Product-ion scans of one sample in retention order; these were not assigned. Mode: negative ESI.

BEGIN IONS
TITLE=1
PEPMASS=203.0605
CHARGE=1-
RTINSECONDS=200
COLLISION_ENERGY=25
114.9380 8
118.9655 8
156.9990 10
158.9969 5
161.0130 100
203.0605 23
END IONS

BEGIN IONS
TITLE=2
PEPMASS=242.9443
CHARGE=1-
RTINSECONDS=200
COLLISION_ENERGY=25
146.9608 25
174.9559 100
END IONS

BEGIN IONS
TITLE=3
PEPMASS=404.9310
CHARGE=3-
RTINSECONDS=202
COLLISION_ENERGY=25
99.7716 20
151.1693 20
162.1871 24
171.7131 23
174.9567 30
200.9199 48
200.9668 40
216.5166 49
268.8890 100
268.9561 69
502.0923 21
649.8624 28
697.8397 21
935.8097 25
END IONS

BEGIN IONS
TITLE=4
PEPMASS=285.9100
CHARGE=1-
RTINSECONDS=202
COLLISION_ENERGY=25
146.9603 31
149.9697 30
181.8580 27
183.9132 100
239.9033 42
257.9142 42
END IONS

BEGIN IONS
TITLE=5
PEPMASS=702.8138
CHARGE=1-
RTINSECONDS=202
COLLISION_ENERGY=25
78.9555 39
104.0738 41
112.9848 61
294.8863 100
END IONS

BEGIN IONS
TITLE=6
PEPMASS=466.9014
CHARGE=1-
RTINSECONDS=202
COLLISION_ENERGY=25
129.1101 23
174.9566 30
262.9379 100
398.8431 26
406.2908 23
412.0682 25
END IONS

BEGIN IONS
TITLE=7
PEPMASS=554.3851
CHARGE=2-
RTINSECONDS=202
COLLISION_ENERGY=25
76.7439 13
105.3846 17
112.2955 16
174.9565 21
214.1963 45
304.9171 44
370.9316 16
418.8940 21
494.3663 100
508.2838 27
END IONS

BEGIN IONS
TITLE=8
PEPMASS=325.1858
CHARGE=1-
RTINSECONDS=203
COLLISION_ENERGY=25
108.9235 6
126.9048 6
144.9589 7
146.9613 13
160.8566 5
174.9557 13
188.9331 6
188.9499 7
189.0081 29
195.9394 6
216.1005 9
279.8571 6
320.7266 6
325.1841 100
END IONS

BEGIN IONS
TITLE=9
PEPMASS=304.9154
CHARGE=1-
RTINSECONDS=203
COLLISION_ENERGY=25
146.9608 17
174.9560 100
304.9152 3
END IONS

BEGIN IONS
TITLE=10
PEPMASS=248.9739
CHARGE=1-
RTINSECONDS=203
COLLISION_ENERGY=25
112.9849 98
180.9118 14
180.9230 10
248.9741 100
END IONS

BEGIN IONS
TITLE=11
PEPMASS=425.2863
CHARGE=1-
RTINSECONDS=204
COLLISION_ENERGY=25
124.8622 11
158.9774 24
164.9271 15
174.9553 100
248.9044 17
288.9374 62
347.3078 29
348.0943 14
391.2999 52
END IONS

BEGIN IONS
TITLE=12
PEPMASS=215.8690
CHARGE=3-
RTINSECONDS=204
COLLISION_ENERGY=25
82.9580 8
125.8727 100
126.0977 7
141.8803 8
157.8629 94
214.1043 25
566.3307 7
END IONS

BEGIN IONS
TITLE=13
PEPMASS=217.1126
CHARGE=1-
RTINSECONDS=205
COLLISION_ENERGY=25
87.0081 12
96.9593 14
96.9690 8
115.9207 9
120.9539 9
127.8698 22
133.0178 15
134.9957 7
146.9611 26
148.9489 25
148.9579 23
159.8598 23
170.8824 12
175.0652 100
200.8809 9
217.1126 19
END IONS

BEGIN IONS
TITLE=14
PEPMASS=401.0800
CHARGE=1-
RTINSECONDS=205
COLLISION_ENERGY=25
112.9850 100
162.1091 14
180.9727 17
215.0759 30
248.9041 26
264.8760 19
301.9449 16
313.1000 37
331.1098 84
332.8661 15
357.0872 61
END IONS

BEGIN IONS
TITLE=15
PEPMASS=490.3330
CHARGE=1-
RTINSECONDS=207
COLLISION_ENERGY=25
196.0387 23
206.0405 8
218.9815 17
257.7633 8
286.9707 9
293.2892 13
490.3325 100
END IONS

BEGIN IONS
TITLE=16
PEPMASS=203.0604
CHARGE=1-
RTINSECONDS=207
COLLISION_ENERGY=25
114.9376 8
118.9655 11
156.9991 10
158.9978 5
161.0130 100
203.0603 25
END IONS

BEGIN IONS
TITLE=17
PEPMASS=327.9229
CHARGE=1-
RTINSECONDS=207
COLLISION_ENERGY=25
75.6906 7
113.1560 7
190.0040 8
191.9464 100
215.5836 12
215.6037 11
245.2320 7
250.5023 7
END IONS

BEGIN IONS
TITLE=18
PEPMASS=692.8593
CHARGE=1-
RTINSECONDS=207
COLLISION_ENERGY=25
112.9849 100
158.1109 35
217.9566 40
219.0405 33
284.9318 66
304.3481 39
END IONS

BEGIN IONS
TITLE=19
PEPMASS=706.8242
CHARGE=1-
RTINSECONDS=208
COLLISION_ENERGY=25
112.9852 32
174.9564 20
176.0742 15
304.9146 100
315.7278 19
434.8736 71
END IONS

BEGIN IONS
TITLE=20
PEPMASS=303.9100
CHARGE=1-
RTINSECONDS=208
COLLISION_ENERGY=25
82.5909 78
89.7602 90
90.9539 90
104.2920 100
110.2027 84
138.4241 93
288.1939 88
END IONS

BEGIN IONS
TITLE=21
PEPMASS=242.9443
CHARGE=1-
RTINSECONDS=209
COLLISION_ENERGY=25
146.9608 26
174.9559 100
END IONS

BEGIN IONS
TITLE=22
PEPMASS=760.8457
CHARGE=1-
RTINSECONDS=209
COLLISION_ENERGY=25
82.0036 28
90.0042 26
102.9564 36
112.9848 48
213.9729 100
301.9413 48
737.8711 32
740.7547 30
END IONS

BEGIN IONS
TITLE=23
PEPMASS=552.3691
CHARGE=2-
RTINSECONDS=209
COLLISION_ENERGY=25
78.1823 33
141.7673 39
151.3370 36
269.4651 42
269.8231 38
280.9226 43
331.4804 35
348.9081 100
492.3518 91
664.6244 34
END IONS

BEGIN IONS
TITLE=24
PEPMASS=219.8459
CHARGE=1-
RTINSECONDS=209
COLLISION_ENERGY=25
129.8670 6
131.0006 7
161.8573 5
173.9804 9
191.9913 8
199.2502 6
217.9428 6
219.8456 100
END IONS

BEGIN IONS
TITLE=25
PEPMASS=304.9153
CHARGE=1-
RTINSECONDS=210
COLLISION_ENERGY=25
146.9608 17
174.9559 100
304.9149 4
END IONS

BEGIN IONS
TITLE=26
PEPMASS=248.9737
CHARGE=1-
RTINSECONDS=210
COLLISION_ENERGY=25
112.9849 100
180.9120 15
180.9233 9
248.9740 96
END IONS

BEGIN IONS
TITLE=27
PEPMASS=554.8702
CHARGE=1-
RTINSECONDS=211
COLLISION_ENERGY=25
110.8794 45
174.9563 88
214.1010 100
214.1207 60
219.0790 44
304.9167 98
END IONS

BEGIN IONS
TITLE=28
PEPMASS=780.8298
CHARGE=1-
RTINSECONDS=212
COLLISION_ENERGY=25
112.9849 33
135.8459 20
212.1904 19
213.9968 53
214.0184 33
301.9467 29
304.9138 100
315.2654 21
372.8992 23
387.7968 24
487.5430 29
END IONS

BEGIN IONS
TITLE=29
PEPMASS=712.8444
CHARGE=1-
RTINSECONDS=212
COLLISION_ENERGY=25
112.9845 14
174.9563 20
235.9616 8
304.9149 100
363.6632 9
372.9067 20
482.4136 9
END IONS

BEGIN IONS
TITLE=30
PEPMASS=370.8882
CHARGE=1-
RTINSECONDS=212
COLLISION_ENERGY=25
90.0891 14
124.0946 14
166.9238 100
171.1975 11
174.9558 65
234.9117 24
323.6668 12
358.9593 12
END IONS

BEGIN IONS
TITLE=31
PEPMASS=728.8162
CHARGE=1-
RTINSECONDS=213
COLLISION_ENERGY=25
112.9851 50
164.8381 31
174.9565 61
217.9441 36
242.9423 44
304.9163 100
END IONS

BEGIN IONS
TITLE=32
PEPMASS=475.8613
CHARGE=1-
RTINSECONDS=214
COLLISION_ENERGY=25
82.5002 30
136.4148 28
174.9561 58
214.1623 100
334.9928 26
END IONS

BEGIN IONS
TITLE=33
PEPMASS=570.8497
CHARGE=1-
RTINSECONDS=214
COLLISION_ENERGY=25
108.9293 7
174.9560 38
215.9159 11
304.9155 100
434.8733 32
443.9166 8
END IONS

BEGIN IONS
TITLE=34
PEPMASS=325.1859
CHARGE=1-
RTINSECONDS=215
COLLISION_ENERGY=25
126.9050 7
146.9602 7
174.9565 18
188.9487 9
189.0083 23
214.0213 12
214.0415 5
279.8600 8
325.1852 100
END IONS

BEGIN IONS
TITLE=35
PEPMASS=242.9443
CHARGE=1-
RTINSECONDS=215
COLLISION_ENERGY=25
146.9608 27
174.9560 100
END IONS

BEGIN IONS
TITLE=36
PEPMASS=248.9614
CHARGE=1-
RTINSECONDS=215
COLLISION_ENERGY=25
112.9850 100
180.9118 14
180.9233 10
180.9723 3
END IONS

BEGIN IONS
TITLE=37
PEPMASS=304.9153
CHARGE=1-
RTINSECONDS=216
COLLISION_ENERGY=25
146.9608 16
174.9559 100
304.9148 4
END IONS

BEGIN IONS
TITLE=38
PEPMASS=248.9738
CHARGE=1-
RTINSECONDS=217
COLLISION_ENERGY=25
112.9850 100
180.9120 14
180.9234 10
248.9740 92
END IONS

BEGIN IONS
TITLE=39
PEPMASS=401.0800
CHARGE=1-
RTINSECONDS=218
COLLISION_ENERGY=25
95.0216 13
112.0901 13
112.9850 100
174.9562 15
180.9734 14
213.9197 22
248.9074 35
264.8742 20
264.9385 14
313.1001 28
331.1122 75
357.0894 57
END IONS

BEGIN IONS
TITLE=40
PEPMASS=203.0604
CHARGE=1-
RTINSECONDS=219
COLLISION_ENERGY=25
114.9381 9
118.9656 9
156.9996 7
158.9975 5
161.0129 100
175.0649 3
203.0603 21
END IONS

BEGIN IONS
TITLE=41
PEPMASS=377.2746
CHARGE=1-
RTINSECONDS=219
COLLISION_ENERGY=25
104.9533 11
174.9555 10
240.8723 4
240.9302 7
377.2744 100
END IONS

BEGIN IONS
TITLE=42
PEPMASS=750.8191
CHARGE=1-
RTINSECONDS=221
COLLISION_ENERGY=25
112.9849 89
202.7758 43
242.9443 52
321.7802 42
410.8792 100
478.8650 68
END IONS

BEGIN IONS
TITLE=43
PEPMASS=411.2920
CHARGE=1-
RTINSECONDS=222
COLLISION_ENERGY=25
166.0844 7
194.7673 7
206.9163 24
206.9720 11
214.0727 21
274.9038 27
352.7427 7
411.2919 100
END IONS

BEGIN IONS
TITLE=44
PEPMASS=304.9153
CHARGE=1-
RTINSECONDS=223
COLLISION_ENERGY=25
146.9608 16
174.9560 100
304.9153 3
END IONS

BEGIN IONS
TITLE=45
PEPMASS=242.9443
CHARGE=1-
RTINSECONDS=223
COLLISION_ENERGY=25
146.9608 27
174.9560 100
END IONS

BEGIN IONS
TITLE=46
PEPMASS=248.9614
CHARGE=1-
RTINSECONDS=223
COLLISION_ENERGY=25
112.9850 100
180.9121 14
180.9236 9
180.9726 4
END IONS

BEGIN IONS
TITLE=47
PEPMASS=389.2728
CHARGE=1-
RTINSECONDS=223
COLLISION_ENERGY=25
146.9611 15
174.9557 100
184.9494 14
227.9806 13
264.8983 13
294.8889 12
END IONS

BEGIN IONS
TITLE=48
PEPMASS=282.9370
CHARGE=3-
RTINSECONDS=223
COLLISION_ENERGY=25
117.0509 9
146.9610 100
146.9819 14
152.9780 19
158.2882 10
174.9559 17
214.9491 34
215.9119 16
379.6125 10
416.2340 13
589.5919 11
END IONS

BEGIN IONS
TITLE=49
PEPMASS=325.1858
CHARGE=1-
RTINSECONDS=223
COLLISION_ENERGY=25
97.8754 5
126.9048 13
146.9607 15
174.9563 19
188.9498 11
189.0086 32
210.9502 8
279.8585 8
325.1844 100
END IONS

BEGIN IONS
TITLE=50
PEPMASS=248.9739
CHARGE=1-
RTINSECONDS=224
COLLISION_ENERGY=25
112.9850 100
180.9119 15
180.9234 9
248.9741 86
END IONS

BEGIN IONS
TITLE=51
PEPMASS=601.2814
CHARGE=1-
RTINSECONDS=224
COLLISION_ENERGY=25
112.9849 12
174.9560 17
284.2835 11
313.1179 9
465.3066 100
533.2932 26
END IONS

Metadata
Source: Homo sapiens
MS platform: ABI Sciex 6600 TripleTOF
Study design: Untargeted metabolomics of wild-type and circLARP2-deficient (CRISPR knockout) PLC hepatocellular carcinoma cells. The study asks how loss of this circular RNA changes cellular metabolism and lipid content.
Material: Cultured cells
Strain: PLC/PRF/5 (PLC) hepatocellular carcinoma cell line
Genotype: wild type
Run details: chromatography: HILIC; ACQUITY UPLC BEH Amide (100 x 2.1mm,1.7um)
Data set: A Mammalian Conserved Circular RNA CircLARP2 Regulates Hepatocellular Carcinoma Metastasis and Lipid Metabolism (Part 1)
